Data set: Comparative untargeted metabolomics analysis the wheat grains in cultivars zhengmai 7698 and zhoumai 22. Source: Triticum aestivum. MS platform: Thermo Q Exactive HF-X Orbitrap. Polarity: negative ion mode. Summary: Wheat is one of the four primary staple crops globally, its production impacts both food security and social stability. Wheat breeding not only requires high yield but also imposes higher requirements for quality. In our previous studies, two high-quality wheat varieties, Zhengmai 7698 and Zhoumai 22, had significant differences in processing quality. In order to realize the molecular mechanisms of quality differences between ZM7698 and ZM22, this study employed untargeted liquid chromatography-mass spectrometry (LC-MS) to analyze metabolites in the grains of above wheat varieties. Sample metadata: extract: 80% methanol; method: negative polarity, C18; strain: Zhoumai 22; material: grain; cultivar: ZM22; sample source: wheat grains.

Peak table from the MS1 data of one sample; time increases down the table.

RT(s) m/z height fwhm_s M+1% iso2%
549 472.3432 1.3e6 4 - -
550 537.3280 4.0e6 5 24 -
550 790.5610 2.3e6 4 38 -
550 690.2769 1.5e6 9 - -
550 830.2644 1.3e6 10 - -
551 952.5690 1.6e6 4 61 -
551 1415.8942 1.3e6 8 75 -
551 459.2965 3.6e6 7 25 -
551 504.1022 2.8e6 5 25 -
551 1023.6421 1.9e6 5 76 -
551 563.6399 1.6e6 6 - -
551 1491.5866 1.5e6 8 - -
551 567.2951 1.4e6 5 - -
551 758.2643 1.3e6 9 - -
552 505.2579 7.2e6 6 32 -
552 564.0851 4.9e6 5 30 -
552 564.5650 3.5e6 5 33 -
552 224.0689 3.2e6 6 - -
552 622.2901 2.8e6 8 30 33
552 120.4073 2.7e6 5 - -
552 531.3171 2.6e6 6 - -
552 504.5100 2.4e6 3 27 -
552 608.3578 2.1e6 6 30 -
552 141.0822 2.0e6 6 - -
552 459.2522 1.7e6 6 - -
552 300.9900 1.7e6 3 - -
552 694.2884 1.7e6 7 - -
552 120.5188 1.6e6 5 - -
552 141.0858 1.6e6 6 - -
552 221.7015 1.5e6 6 - -
552 120.4101 1.4e6 5 - -
552 469.2572 4.1e6 6 31 -
552 275.2017 2.9e6 7 - -
552 313.0785 1.5e6 6 - -
552 575.4105 1.4e6 20 56 -
552 1323.9070 1.4e6 7 66 -
552 225.0249 1.3e6 4 - -
553 1287.6244 9.4e6 6 61 23
553 121.0283 7.2e6 31 - -
553 1355.6116 5.2e6 8 66 29
